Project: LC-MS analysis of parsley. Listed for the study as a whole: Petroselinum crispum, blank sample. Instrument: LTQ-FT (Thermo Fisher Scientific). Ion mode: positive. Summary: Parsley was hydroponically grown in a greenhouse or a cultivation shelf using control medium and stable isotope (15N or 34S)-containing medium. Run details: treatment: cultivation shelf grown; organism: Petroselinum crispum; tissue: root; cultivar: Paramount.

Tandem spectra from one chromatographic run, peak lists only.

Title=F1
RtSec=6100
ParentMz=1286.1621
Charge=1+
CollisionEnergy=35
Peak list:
484.1591;23
705.5664;29
750.0814;27
765.9507;27
801.5969;24
951.3774;38
1011.5237;23
1045.0719;21
1085.7550;20
1103.1721;22
1225.4441;28
1233.6736;30
1269.0920;28
1269.8538;100

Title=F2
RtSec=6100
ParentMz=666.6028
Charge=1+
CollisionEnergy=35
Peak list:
252.9771;26
292.1026;11
302.3672;12
395.4028;17
434.2647;14
460.2767;12
522.2078;17
594.4504;15
634.5903;11
635.4600;40
647.7343;100
648.6223;64
649.6885;86
650.4461;19

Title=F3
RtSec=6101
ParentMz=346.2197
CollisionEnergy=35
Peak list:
172.0275;19
186.0583;33
200.0862;41
206.0614;13
208.0644;27
214.1879;30
222.1618;14
234.1908;16
246.1335;90
247.1732;20
248.1178;39
262.1595;15
285.2465;19
298.2917;100

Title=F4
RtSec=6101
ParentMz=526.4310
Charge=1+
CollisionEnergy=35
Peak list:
291.3518;14
327.3755;18
338.1005;12
369.3323;12
392.7966;14
423.4315;13
424.6532;11
428.5145;27
462.1254;13
467.6804;14
484.7258;19
490.4987;12
508.4303;100
509.4832;32

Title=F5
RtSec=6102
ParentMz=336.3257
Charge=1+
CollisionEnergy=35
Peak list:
123.1310;3
135.1132;4
149.1689;4
189.0953;4
191.1872;4
198.1503;3
217.1763;5
226.2348;5
239.1822;6
277.0604;4
279.0046;9
295.3229;5
301.3333;35
319.2510;100

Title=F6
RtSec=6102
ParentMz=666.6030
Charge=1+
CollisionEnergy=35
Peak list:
205.1562;15
245.2548;14
253.1733;16
324.3775;26
329.1408;16
499.0959;19
510.1916;18
567.9103;30
593.6533;21
609.6010;17
621.3117;15
647.6401;61
648.6342;100
649.8474;88

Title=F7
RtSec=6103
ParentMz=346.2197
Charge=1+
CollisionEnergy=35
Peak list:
166.0574;13
185.9790;28
200.1499;48
206.1398;15
208.0920;28
214.1614;26
222.0765;15
234.0544;13
246.0658;100
247.0914;22
248.1538;42
262.2444;15
285.3022;20
298.2523;87

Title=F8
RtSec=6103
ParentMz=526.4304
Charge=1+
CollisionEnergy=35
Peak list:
266.3047;12
273.8508;17
327.3012;64
344.7172;13
384.4162;12
386.7017;21
428.4228;14
438.3756;13
467.5671;18
497.8304;13
498.7025;47
508.2968;100
509.2490;33
510.4982;13

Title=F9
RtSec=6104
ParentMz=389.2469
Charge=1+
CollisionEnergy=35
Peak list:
235.1305;26
247.1537;26
249.2167;66
259.1378;32
261.1721;27
275.1331;51
287.0661;41
300.2577;41
331.2393;26
346.3103;100
347.3113;72
359.2929;68
361.3093;57
371.3875;53

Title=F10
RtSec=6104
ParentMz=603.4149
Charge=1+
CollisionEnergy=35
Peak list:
205.1227;8
286.3254;10
344.7839;7
409.3885;8
425.3134;11
433.3682;9
451.3652;18
477.4147;10
543.4830;7
545.5814;7
557.5690;9
584.6917;30
585.5485;100
586.6147;7

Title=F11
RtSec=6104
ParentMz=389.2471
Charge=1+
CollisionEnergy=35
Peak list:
231.1366;30
247.2137;25
249.1089;73
259.2086;26
275.1842;60
287.3323;32
300.2000;48
343.2885;26
346.3514;100
347.3338;72
359.2654;63
361.2578;56
371.3302;54
374.3597;22

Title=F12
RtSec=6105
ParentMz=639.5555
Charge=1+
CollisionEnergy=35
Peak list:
291.3159;5
369.2643;15
371.2737;24
389.3759;28
406.7745;14
444.5266;7
525.2874;7
555.6055;8
595.5021;7
607.4736;7
610.9938;7
611.6203;35
620.6633;63
621.5913;100

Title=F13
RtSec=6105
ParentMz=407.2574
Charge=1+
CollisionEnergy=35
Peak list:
225.1706;10
239.2244;27
279.1651;16
295.3143;16
321.3136;9
347.3293;14
351.2831;9
361.2805;47
363.3485;12
365.3245;11
371.3136;10
379.3269;57
388.3523;10
389.3289;100

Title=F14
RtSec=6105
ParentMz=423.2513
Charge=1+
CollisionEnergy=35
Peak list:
249.1142;61
250.1978;25
263.3099;23
265.2061;21
281.1608;80
282.2683;26
294.2219;26
391.2989;100
392.2897;46
395.3831;35
396.4435;26
405.3937;99
406.3936;99
407.4005;30

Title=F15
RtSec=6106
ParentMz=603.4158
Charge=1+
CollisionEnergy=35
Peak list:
286.3411;11
345.3578;9
374.2363;9
429.4551;10
433.4258;8
449.3051;9
451.5165;14
477.3638;9
543.5424;9
545.4853;9
557.7365;10
567.6025;12
584.7421;46
585.5839;100

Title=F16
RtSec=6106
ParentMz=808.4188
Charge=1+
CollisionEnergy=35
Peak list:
388.3314;6
463.4464;3
491.3212;10
501.5338;6
548.6135;5
566.4221;100
578.4542;7
705.3003;5
733.4668;10
790.5807;6

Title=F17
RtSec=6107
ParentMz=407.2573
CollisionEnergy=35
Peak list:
225.0903;11
239.0949;30
277.2214;10
279.1619;17
295.2670;13
347.2961;15
349.3026;8
351.2852;8
361.2600;50
363.3620;9
365.3896;13
371.2243;13
379.2776;62
389.2253;100

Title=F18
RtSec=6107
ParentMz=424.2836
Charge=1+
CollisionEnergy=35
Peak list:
239.1533;17
249.1130;77
250.1894;17
263.1765;24
281.1091;84
282.2021;20
294.1457;12
391.2927;100
392.3241;49
395.3260;26
396.3522;26
405.3868;48
406.4002;65
407.3859;23

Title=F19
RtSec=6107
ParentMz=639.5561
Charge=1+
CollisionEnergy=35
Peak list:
308.3148;9
369.1260;17
371.2960;24
373.2638;9
387.3992;7
389.4158;49
406.7925;24
579.5069;6
603.6848;9
607.3631;9
610.9603;7
611.6907;33
620.8210;68
621.6082;100

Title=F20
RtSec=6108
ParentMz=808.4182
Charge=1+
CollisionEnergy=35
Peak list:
388.3516;4
491.3541;10
501.5234;4
534.5468;4
548.4012;8
560.1982;3
566.3807;100
578.4511;5
630.4089;3
733.5471;11
790.0429;3
790.7236;4

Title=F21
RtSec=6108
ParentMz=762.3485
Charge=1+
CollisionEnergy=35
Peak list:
358.2786;17
409.9081;16
484.5070;19
507.3539;36
558.1566;15
582.5180;18
702.5956;22
703.5701;36
715.6171;19
717.8906;19
727.5767;15
743.6605;100
744.5444;61
745.3428;40

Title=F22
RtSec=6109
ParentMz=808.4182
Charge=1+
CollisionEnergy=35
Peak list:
388.2574;3
431.4313;5
491.3391;9
501.4594;4
534.4642;3
548.3504;6
549.3862;4
560.2908;3
566.3408;100
567.4107;24
578.3130;4
733.3491;6
734.5155;5
790.4797;4

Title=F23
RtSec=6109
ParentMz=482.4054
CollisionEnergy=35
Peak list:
177.1060;3
283.2016;64
422.4309;7
424.2169;4
440.4404;4
441.8541;8
463.5467;8
464.4570;27
465.2343;100

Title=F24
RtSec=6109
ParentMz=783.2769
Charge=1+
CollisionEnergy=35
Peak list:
506.1555;17
531.5317;28
627.1249;33
635.4529;100
655.6428;18
670.3504;23
701.2706;18
722.4118;24
725.2576;59
737.3726;20
738.6111;20
750.8359;42
764.6824;37
765.7344;84

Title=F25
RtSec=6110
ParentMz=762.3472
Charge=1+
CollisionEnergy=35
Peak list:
358.7054;13
392.4553;11
409.4249;33
433.2589;12
477.3958;11
649.9908;13
657.6426;14
673.8171;18
687.5677;19
699.6930;11
701.7335;11
743.6675;51
744.9658;100
745.6816;10

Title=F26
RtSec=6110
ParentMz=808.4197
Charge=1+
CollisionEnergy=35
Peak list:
388.1609;5
431.3726;5
491.3243;8
534.4166;3
548.3970;4
549.3243;3
566.3920;100
567.3445;25
578.4976;4
630.3587;4
733.3895;8
734.3964;3
790.4977;4

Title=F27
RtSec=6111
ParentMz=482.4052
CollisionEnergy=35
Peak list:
283.1178;86
369.2279;5
422.3360;5
423.4892;4
436.2595;5
437.2503;7
442.0642;5
451.4090;5
454.3125;5
463.4597;4
464.5667;41
465.3609;100

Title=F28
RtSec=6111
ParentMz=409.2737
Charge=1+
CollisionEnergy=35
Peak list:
195.0763;9
225.2519;10
243.1623;46
277.3094;8
317.2140;9
349.3431;12
350.3449;9
351.2869;8
363.3466;10
364.3731;11
377.2365;19
381.3398;9
391.3568;100
392.3073;28

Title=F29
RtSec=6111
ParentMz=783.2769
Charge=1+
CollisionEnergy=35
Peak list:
419.5037;23
577.5793;24
635.4599;100
639.5563;33
651.8598;32
668.1644;21
669.4589;31
677.5895;25
694.2656;22
701.6079;32
722.2547;26
725.7543;36
764.6939;76
766.0550;76

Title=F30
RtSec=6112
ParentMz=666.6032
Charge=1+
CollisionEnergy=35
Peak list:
392.0448;8
457.5523;25
468.1733;8
522.8483;9
529.1111;7
554.4122;9
607.6119;9
609.5128;12
611.8572;7
621.4182;12
625.6940;16
648.8621;51
649.6818;100
650.8365;19

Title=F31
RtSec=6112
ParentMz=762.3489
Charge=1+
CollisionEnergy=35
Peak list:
410.4978;15
448.7015;8
500.4836;7
553.2448;7
554.8061;6
582.4493;6
589.2804;6
603.6332;7
703.1551;10
705.9163;6
714.8741;7
745.1355;100
746.3671;19
747.1225;6

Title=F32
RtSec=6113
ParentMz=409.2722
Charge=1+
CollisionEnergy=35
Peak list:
195.0088;10
225.1930;13
243.0561;41
277.1699;10
317.2748;8
348.2787;7
349.3411;10
351.3247;7
363.3176;11
364.3284;15
377.2696;20
381.3933;11
391.3375;100
392.3666;40

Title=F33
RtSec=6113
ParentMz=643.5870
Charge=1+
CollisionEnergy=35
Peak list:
411.4678;11
433.1087;12
433.8063;11
470.1930;17
471.5492;11
516.7109;12
546.6588;12
556.8648;11
558.5925;12
583.9495;16
597.7772;12
625.5137;27
626.5776;100
627.5863;38

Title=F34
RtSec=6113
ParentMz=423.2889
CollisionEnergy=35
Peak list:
221.1250;10
239.0819;12
249.1453;53
253.2894;9
263.1791;18
265.2481;10
281.2424;55
363.3173;15
377.3113;19
391.3107;100
393.3483;11
395.3896;31
404.4219;9
405.3324;54

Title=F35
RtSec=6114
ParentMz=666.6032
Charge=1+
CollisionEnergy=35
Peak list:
259.2699;17
311.3117;32
331.4050;22
435.1839;34
504.0915;28
529.3657;16
548.8005;34
565.6915;16
621.2215;25
624.6461;26
631.5846;21
632.3929;28
648.6778;100
649.5978;99

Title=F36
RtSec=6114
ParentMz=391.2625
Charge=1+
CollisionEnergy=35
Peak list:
159.1566;7
171.1394;6
193.2133;6
199.0460;11
203.1564;6
225.1475;9
231.0705;10
283.1755;6
289.1986;7
307.3656;7
335.3059;67
355.3133;12
363.2763;100
373.3036;59

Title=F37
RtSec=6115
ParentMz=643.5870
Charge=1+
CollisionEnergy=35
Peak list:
410.0483;15
415.3649;16
497.6731;13
501.3376;16
541.5107;12
569.0909;17
583.3069;38
585.4864;15
596.8638;21
599.4348;18
612.5264;15
615.5287;14
624.6028;75
625.6157;100

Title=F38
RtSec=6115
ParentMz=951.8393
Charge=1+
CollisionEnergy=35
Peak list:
431.1897;23
465.2949;8
659.1798;8
696.5031;9
701.6202;10
805.6151;10
854.6803;8
861.7100;7
891.5692;9
907.6479;9
932.7310;7
933.8669;18
935.0014;18
935.9384;100

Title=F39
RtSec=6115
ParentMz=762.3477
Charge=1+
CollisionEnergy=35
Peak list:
409.4388;22
410.3502;33
461.5378;25
582.8000;19
584.6223;19
634.5801;26
670.6439;17
687.4464;22
703.3459;19
717.9637;18
719.2034;21
744.7858;100
745.6064;97
747.8688;18

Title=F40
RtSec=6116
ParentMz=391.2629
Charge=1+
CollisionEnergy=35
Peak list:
159.0815;9
171.0782;6
193.1546;8
199.0730;15
203.1740;7
213.1476;6
225.1472;9
231.1587;12
335.3664;72
345.2823;14
355.3244;15
363.2746;100
372.7790;8
373.4559;53

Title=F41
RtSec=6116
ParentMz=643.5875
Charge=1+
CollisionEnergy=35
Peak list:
287.1136;15
433.2629;21
531.8960;12
555.5402;17
585.4925;32
597.1437;27
597.7845;13
599.4783;12
611.5674;13
614.2336;12
615.6525;17
624.9297;89
625.6223;100
626.5182;21

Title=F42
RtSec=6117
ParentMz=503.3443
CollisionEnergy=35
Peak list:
182.1786;26
195.1063;20
234.9691;19
251.1391;19
373.0133;26
375.1921;20
405.6579;26
417.2462;40
443.0536;42
445.5264;57
447.4091;27
457.3953;47
484.4610;54
485.5438;100

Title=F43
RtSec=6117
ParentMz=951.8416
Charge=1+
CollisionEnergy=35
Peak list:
431.1346;23
448.9791;16
507.4361;7
531.5535;8
683.6678;9
697.7446;28
701.4881;8
743.6867;10
892.4243;14
907.3922;12
933.0306;17
933.7629;23
934.8654;26
935.9673;100

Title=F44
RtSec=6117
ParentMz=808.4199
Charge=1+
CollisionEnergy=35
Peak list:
420.3190;4
432.3631;4
491.4035;7
492.4434;7
502.4958;6
548.5568;5
549.4637;6
566.3626;52
567.3581;100
568.3869;26
579.3928;5
734.4109;10
735.4870;6
791.4966;9

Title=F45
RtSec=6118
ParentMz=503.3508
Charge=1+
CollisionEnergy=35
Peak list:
221.1125;10
281.1560;12
321.3846;12
341.1703;13
359.3615;15
363.3858;8
403.3554;11
405.2825;13
445.4883;22
457.5594;17
459.4570;8
475.5504;16
484.5337;38
485.4119;100

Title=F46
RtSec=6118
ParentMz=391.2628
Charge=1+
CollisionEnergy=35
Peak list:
193.0298;14
199.1490;17
200.1267;12
225.1562;14
231.1733;11
307.2682;10
335.2761;92
336.3191;40
345.3585;15
355.3485;12
363.2839;100
364.3088;52
373.3180;61
374.2966;34

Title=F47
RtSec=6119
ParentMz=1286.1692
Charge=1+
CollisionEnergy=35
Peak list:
577.2720;38
683.9188;38
706.5482;35
779.4735;53
837.5411;57
876.9757;96
971.6204;35
1086.1409;76
1091.7814;53
1146.3953;100
1185.7595;63
1210.2393;40
1221.6995;55
1267.9100;75

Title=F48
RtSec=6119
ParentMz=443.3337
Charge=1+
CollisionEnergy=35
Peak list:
144.0659;63
144.9874;8
261.1537;39
311.1950;9
359.0208;12
369.1408;12
393.1867;8
396.4102;49
397.4113;20
407.3831;9
411.4225;11
424.4022;100
425.3437;99
426.4549;8

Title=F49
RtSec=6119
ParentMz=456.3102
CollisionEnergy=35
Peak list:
203.0477;16
357.3364;12
375.2670;12
393.3094;12
396.4534;14
407.2793;27
410.4043;11
421.0229;15
424.3203;27
425.2655;17
428.4103;13
437.3778;70
438.4364;100
439.3716;27

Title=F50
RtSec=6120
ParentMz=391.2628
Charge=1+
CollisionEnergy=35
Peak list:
199.1296;19
200.1215;14
225.1722;13
231.1379;12
335.2492;90
336.3419;57
345.3095;12
346.3079;12
355.3881;12
356.3492;17
363.2739;100
364.3649;89
373.3571;56
374.3031;52

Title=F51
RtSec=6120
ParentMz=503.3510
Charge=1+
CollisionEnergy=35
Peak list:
193.1754;11
233.1425;16
299.1730;12
307.2827;11
315.0913;25
344.6818;22
348.1762;11
444.4635;12
445.5062;25
449.4593;17
461.4522;11
475.4865;46
485.4469;100
486.7017;12

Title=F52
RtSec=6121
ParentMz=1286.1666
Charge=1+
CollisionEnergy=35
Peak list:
398.1931;44
600.2699;35
661.6965;23
712.4545;26
765.7437;36
825.6671;100
1060.3818;56
1134.3708;48
1155.9905;60
1214.2310;31
1225.4463;72
1240.1056;38
1241.1282;88
1268.2983;30

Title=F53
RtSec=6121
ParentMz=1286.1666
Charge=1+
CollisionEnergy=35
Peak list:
652.4896;64
760.4781;53
908.8282;47
1017.1892;86
1031.8916;69
1042.7555;38
1062.2261;33
1111.0984;35
1150.9304;38
1226.9701;65
1236.4304;60
1240.6011;100
1242.0542;86
1268.9382;58

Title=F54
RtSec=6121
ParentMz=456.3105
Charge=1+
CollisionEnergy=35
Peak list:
202.8734;13
287.3037;12
314.9138;11
393.3944;13
407.3681;36
409.4650;13
411.4655;10
423.3291;19
424.4471;17
425.3803;10
428.4643;11
437.3348;88
438.3197;100
439.0027;15

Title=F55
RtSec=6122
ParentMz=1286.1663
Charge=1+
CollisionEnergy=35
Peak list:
585.4622;55
695.9786;100
762.6261;57
971.9739;74
987.8461;82
1034.2358;26
1074.5165;26
1125.0054;34
1147.7511;39
1150.8799;65
1198.6575;83
1243.7889;57
1251.3529;52
1269.4263;50

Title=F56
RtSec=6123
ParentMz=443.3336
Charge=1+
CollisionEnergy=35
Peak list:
143.9753;68
145.0558;12
191.2105;11
255.2369;8
261.2363;46
327.0864;12
368.7811;10
393.2829;9
396.4334;62
397.4423;25
407.2909;12
411.4257;13
424.3825;96
425.3774;100

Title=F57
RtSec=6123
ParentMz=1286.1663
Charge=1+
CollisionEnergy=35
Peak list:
439.2946;58
515.4666;49
781.7980;51
840.8573;55
989.9963;37
1014.2694;34
1023.0898;33
1034.0957;80
1044.9128;64
1075.5354;49
1099.7637;100
1173.9836;52
1244.4143;72
1270.3678;97

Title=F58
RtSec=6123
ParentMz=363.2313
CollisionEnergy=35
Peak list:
199.1194;10
237.1216;4
251.2418;10
261.1945;4
265.2048;4
275.2545;4
278.2677;6
279.2336;12
293.3374;10
307.1842;6
317.3147;6
335.3148;100
345.2958;21
348.1555;5

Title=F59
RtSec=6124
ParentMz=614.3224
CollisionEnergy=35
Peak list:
282.2856;8
307.3469;16
383.2205;7
500.9743;7
513.6723;9
519.6834;6
553.3646;10
567.5861;16
569.5085;6
581.4394;12
585.3132;9
595.5289;100
596.4866;40
597.3934;9

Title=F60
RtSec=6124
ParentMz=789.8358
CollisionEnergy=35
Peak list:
557.5439;38
561.7825;28
575.3918;52
602.9402;33
657.4980;32
675.6935;33
689.2186;33
690.8121;45
715.7901;61
743.8015;31
753.7408;31
771.5894;100
772.5079;73
775.7047;55
